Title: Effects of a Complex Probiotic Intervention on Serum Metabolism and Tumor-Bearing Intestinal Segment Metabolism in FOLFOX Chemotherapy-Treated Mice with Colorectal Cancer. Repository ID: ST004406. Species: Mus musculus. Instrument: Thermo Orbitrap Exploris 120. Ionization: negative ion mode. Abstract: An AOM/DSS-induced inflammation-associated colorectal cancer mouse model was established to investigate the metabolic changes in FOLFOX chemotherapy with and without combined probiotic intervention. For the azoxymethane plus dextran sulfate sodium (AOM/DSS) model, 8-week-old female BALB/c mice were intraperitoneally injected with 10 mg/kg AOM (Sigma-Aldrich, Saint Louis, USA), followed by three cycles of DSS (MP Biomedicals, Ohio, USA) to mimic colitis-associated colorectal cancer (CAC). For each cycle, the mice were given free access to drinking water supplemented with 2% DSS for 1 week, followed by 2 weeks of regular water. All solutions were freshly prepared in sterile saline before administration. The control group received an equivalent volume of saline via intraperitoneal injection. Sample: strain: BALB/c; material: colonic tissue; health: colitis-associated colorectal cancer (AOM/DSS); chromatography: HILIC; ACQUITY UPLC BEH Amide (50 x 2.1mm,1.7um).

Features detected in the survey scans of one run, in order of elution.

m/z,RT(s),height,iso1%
892.048,200,6.2e5,-
663.497,200,6.0e5,-
717.087,200,6.0e5,-
622.496,200,6.0e5,-
799.090,200,5.1e5,-
668.021,200,4.9e5,-
373.009,200,4.9e5,-
704.499,200,4.8e5,-
291.006,200,4.6e5,-
750.024,200,4.5e5,-
592.485,200,4.5e5,-
580.505,200,4.4e5,-
166.983,200,4.4e5,-
196.993,200,4.4e5,-
716.479,200,4.3e5,-
171.027,200,4.3e5,-
159.029,200,4.2e5,-
675.478,200,4.0e5,-
633.487,200,4.0e5,-
974.051,200,3.7e5,-
699.023,200,3.4e5,-
834.007,200,3.4e5,-
177.040,200,2.8e5,-
274.039,200,2.8e5,-
138.987,200,2.8e5,-
985.007,200,2.7e5,-
182.031,200,2.6e5,-
553.009,200,2.5e5,-
209.004,200,2.5e5,-
237.061,200,2.4e5,-
894.027,200,2.4e5,-
998.012,200,2.3e5,-
624.057,200,2.2e5,-
175.024,200,2.2e5,-
715.490,200,2.2e5,-
663.999,200,2.0e5,-
337.235,200,2.0e5,-
82.004,200,1.9e5,-
155.032,200,1.8e5,-
363.250,200,1.7e5,-
687.459,200,1.6e5,-
361.235,200,1.5e5,-
124.001,200,1.2e5,-
564.037,201,1.3e6,13
172.957,201,1.2e6,-
281.107,201,9.6e5,-
231.027,201,9.5e5,-
152.044,201,8.9e5,-
180.990,201,8.6e5,-
331.042,201,8.3e5,-
482.034,201,8.2e5,-
154.947,201,7.9e5,-
173.008,201,7.5e5,-
187.108,201,6.4e5,-
99.008,201,6.4e5,-
147.029,201,6.0e5,-
752.004,201,5.8e5,-
232.093,201,5.7e5,-
190.035,201,4.7e5,-
94.980,201,4.3e5,-
400.031,201,4.2e5,-
670.001,201,4.2e5,-
581.494,201,4.1e5,-
586.018,201,3.5e5,-
916.008,201,3.4e5,-
634.477,201,3.3e5,-
163.024,201,3.2e5,-
504.016,201,2.8e5,-
112.988,201,2.7e5,-
233.029,201,2.7e5,-
593.474,201,2.5e5,-
193.034,201,2.4e5,-
645.468,201,2.3e5,-
299.027,201,2.3e5,-
730.021,201,2.3e5,-
669.014,201,2.1e5,-
812.025,201,2.0e5,-
299.016,201,2.0e5,-
116.035,201,1.9e5,-
116.972,201,1.9e5,-
133.014,201,1.7e5,-
111.008,201,1.7e5,-
145.014,201,1.6e5,-
191.019,201,1.1e6,-
75.008,201,8.3e5,-
155.020,201,7.6e5,-
165.040,201,5.8e5,-
160.024,201,3.4e5,-
551.484,201,3.1e5,-
254.006,201,2.6e5,-
728.460,201,2.6e5,-
528.064,201,2.4e5,-
251.096,201,2.3e5,-
646.457,201,2.2e5,-
158.009,201,2.0e5,-
386.040,201,1.9e5,-
304.038,201,1.9e5,-
510.483,201,1.8e5,-
552.473,201,1.7e5,-
137.024,201,1.5e5,-
698.496,201,1.4e5,-
222.035,201,1.2e5,-
191.067,202,1.5e6,-
131.034,202,5.7e5,-
512.985,202,2.3e5,-
681.456,202,2.2e5,-
640.455,202,2.2e5,-
566.468,202,2.0e5,-
710.477,202,1.3e5,-
141.025,203,1.0e6,-
692.936,203,3.9e5,-
651.935,203,3.9e5,42
607.469,203,1.9e5,-
619.451,203,1.7e5,-
505.471,203,1.4e5,-
722.951,203,1.4e5,-
648.472,203,1.4e5,-
693.437,203,1.3e5,-
598.953,203,1.3e6,13
704.916,203,5.7e5,-
528.930,203,2.5e5,-
630.929,203,2.3e5,-
558.452,203,2.0e5,40
810.881,203,1.7e5,-
642.910,203,1.5e5,-
450.978,204,1.5e6,12
532.981,204,1.5e6,-
85.029,204,1.2e6,-
368.975,204,1.0e6,10
220.118,204,9.9e5,-
516.950,204,8.8e5,14
286.973,204,6.5e5,-
131.046,204,5.8e5,-
622.914,204,5.1e5,-
434.947,204,4.3e5,-
536.946,204,4.2e5,-
569.932,204,4.1e5,-
204.970,204,3.9e5,-
146.082,204,2.8e5,-
352.944,204,2.7e5,-
429.036,204,2.7e5,-
581.912,204,2.4e5,-
548.927,204,2.4e5,-
347.032,204,2.3e5,-
556.942,204,2.1e5,-
141.030,204,2.1e5,-
540.911,204,2.1e5,-
654.093,204,1.9e5,-
100.985,204,1.6e5,-
662.906,204,1.4e5,-
517.451,204,1.4e5,91
487.928,204,1.3e5,-
565.966,205,6.5e5,-
142.995,205,3.0e5,-
658.973,205,2.5e5,-
728.877,205,1.8e5,-
675.896,205,1.5e5,-
578.449,205,1.4e5,-
634.895,205,1.3e5,-
504.969,205,5.2e5,-
524.966,205,4.6e5,-
638.945,205,4.6e5,-
618.949,205,4.3e5,-
610.933,205,4.1e5,-
786.920,205,4.1e5,31
589.928,205,2.8e5,-
259.129,205,2.4e5,-
745.917,205,2.1e5,-
744.909,205,1.7e5,-
495.944,205,1.5e5,-
640.951,205,1.4e5,-
585.934,205,1.4e5,-
570.433,205,1.3e5,-
647.940,205,1.3e5,-
507.925,205,1.3e5,-
892.884,205,1.3e5,-
827.921,205,1.2e5,-
705.915,205,1.2e5,-
614.984,206,1.2e6,-
121.029,206,9.3e5,-
557.951,206,6.3e5,-
577.946,206,4.3e5,-
720.949,206,3.7e5,-
483.964,206,2.8e5,-
663.915,206,2.6e5,-
249.996,206,2.2e5,-
475.948,206,1.9e5,-
826.910,206,1.5e5,-
646.875,206,1.4e5,-
716.897,206,1.4e5,-
757.899,206,1.3e5,-
145.970,206,1.3e5,-
239.076,207,5.3e5,-
232.093,207,3.7e5,-
227.066,207,3.3e5,-
202.083,207,2.6e5,-
241.093,207,2.3e5,-
599.454,207,2.1e5,-
329.987,207,2.0e5,-
225.098,207,1.9e5,-
242.051,207,1.5e5,-
600.440,207,1.3e5,-
156.027,207,8.2e5,-
305.044,207,3.8e5,-
309.039,207,2.2e5,-
594.959,207,1.4e5,-
101.980,208,4.7e5,-
341.107,208,1.8e5,-
606.939,208,1.8e5,-
521.100,208,1.4e5,-
553.958,208,1.3e5,-
573.954,208,1.2e5,-
161.056,209,5.6e5,-
194.905,209,2.5e5,-
116.928,209,2.4e5,-
243.123,209,2.3e5,-
246.033,209,1.5e5,-
696.929,209,1.3e5,-
565.938,209,1.2e5,-
466.952,209,2.3e5,-
630.958,209,2.1e5,-
413.960,209,1.7e5,-
614.928,209,1.6e5,-
105.037,210,9.9e5,-
218.077,210,5.3e5,-
590.965,210,4.4e5,21
508.963,210,3.9e5,-
248.998,210,2.4e5,-
548.955,210,2.1e5,-
331.001,210,1.9e5,-
164.038,210,1.8e5,-
166.996,210,1.6e5,-
149.027,210,1.4e5,-
413.005,210,1.4e5,-
511.995,210,1.3e5,-
259.104,210,1.3e5,-
577.968,210,1.3e5,-
426.960,211,3.4e5,-
344.957,211,3.0e5,-
389.999,211,2.8e5,-
204.033,211,2.6e5,-
472.002,211,2.1e5,-
429.992,211,1.8e5,-
495.964,211,1.7e5,-
347.989,211,1.7e5,-
447.033,211,1.5e5,-
384.949,211,1.4e5,-
273.119,211,1.8e5,-
320.055,211,1.5e5,-
301.043,211,1.5e5,-
390.100,212,5.1e5,15
661.040,212,3.6e5,27
577.057,212,3.2e5,-
472.104,212,2.2e5,-
743.042,212,2.1e5,-
601.018,212,1.9e5,-
683.021,212,1.7e5,-
554.107,212,1.2e5,-
228.098,212,1.2e5,-
309.067,213,1.5e6,10
331.050,213,1.1e6,11
473.073,213,1.1e6,16
413.052,213,1.0e6,13
495.054,213,7.1e5,14
559.120,213,6.6e5,19
499.099,213,5.3e5,-
555.075,213,5.1e5,-
417.096,213,5.0e5,-
202.083,213,4.4e5,-
335.094,213,4.3e5,-
289.038,213,4.1e5,-
371.041,213,4.0e5,-
579.037,213,4.0e5,23
581.102,213,3.6e5,-
497.034,213,3.4e5,-
481.162,213,3.3e5,-
641.124,213,3.1e5,-
286.101,213,2.7e5,-
645.168,213,2.6e5,-
665.085,213,2.6e5,-
637.078,213,2.4e5,-
747.087,213,2.0e5,-
429.025,213,1.9e5,-
229.043,213,1.9e5,-
319.077,213,1.9e5,-
511.028,213,1.7e5,-
439.079,213,1.7e5,-
146.059,213,1.6e5,-
519.016,213,1.6e5,-
663.105,213,1.6e5,-
437.013,213,1.5e5,-
357.076,213,1.5e5,-
723.125,213,1.4e5,-
489.047,213,1.4e5,-
407.044,213,1.3e5,-
252.020,213,1.3e5,-
395.115,213,1.0e6,15
477.117,213,1.0e6,15
127.051,213,8.5e5,-
563.165,213,3.5e5,-
528.203,213,2.7e5,-
282.120,213,2.1e5,-
265.020,213,2.1e5,-
347.022,213,2.1e5,-
476.047,213,1.6e5,-
394.044,213,1.3e5,-
493.092,213,1.3e5,-
398.089,213,1.3e5,-
299.096,214,1.0e6,10
102.056,214,5.2e5,-
463.102,214,2.4e5,-
518.094,214,2.2e5,-
436.091,214,2.1e5,-
142.998,214,1.8e5,-
354.088,214,1.5e5,-
485.084,214,1.4e5,-
540.076,214,1.4e5,-
278.051,214,1.4e5,-
403.081,214,1.3e5,-
458.073,214,1.3e5,-
231.059,215,1.0e6,7
186.038,215,9.8e5,6
258.070,215,7.4e5,-
213.048,215,7.2e5,-
245.113,215,3.8e5,-
259.104,215,3.7e5,-
377.054,215,3.1e5,-
432.046,215,3.1e5,-
235.030,215,3.0e5,-
350.043,215,2.4e5,-
317.033,215,2.4e5,-
144.027,215,2.4e5,-
295.051,215,2.2e5,-
381.099,215,2.2e5,-
399.036,215,2.1e5,-
290.022,215,2.0e5,-
514.049,215,1.9e5,-
245.088,215,1.9e5,-
545.105,215,1.8e5,-
153.027,215,1.8e5,-
372.025,215,1.7e5,-
108.093,215,1.7e5,-
268.040,215,1.5e5,-
454.028,215,1.4e5,-
296.061,215,1.3e5,-
459.057,215,2.6e5,-
481.039,215,1.3e5,-
487.177,215,1.3e5,-
445.130,216,5.7e5,15
218.066,216,3.4e5,-
197.033,216,3.3e5,-
211.083,216,3.2e5,-
188.067,217,6.0e5,-
145.050,217,2.7e5,-
245.075,217,1.5e5,-
273.044,217,1.3e5,-
243.061,217,2.1e5,-
167.065,217,1.8e5,-
254.014,218,8.0e5,7
231.098,218,4.5e5,-
236.004,218,3.1e5,-
262.954,218,2.9e5,-
296.051,218,1.7e5,-
378.054,218,1.3e5,-
77.054,219,8.4e5,-
495.168,219,4.0e5,21
120.038,219,3.4e5,-
102.027,219,2.3e5,-
225.029,219,2.1e5,-
73.029,219,1.4e6,-
76.039,219,5.8e5,-
324.049,219,5.3e5,-
120.029,219,3.1e5,-
346.031,219,2.5e5,-
221.004,219,2.3e5,-
365.030,219,2.1e5,-
404.103,219,1.8e5,-
381.007,219,1.6e5,-
383.113,219,1.6e5,-
282.956,219,1.4e5,-
359.118,220,1.1e6,-
217.029,220,7.9e5,-
99.008,220,5.1e5,-
366.107,220,4.9e5,-
283.028,220,4.3e5,-
321.079,220,2.4e5,-
299.005,220,1.8e5,-
299.016,220,1.6e5,-
244.166,220,1.6e5,-
124.007,220,1.3e5,-
298.113,221,9.1e5,12
267.071,221,9.1e5,-
195.050,221,7.8e5,-
200.032,221,5.4e5,-
113.035,221,4.8e5,-
562.124,221,4.3e5,-
225.061,221,3.9e5,-
399.003,221,3.9e5,-
496.095,221,3.4e5,-
504.082,221,2.3e5,-
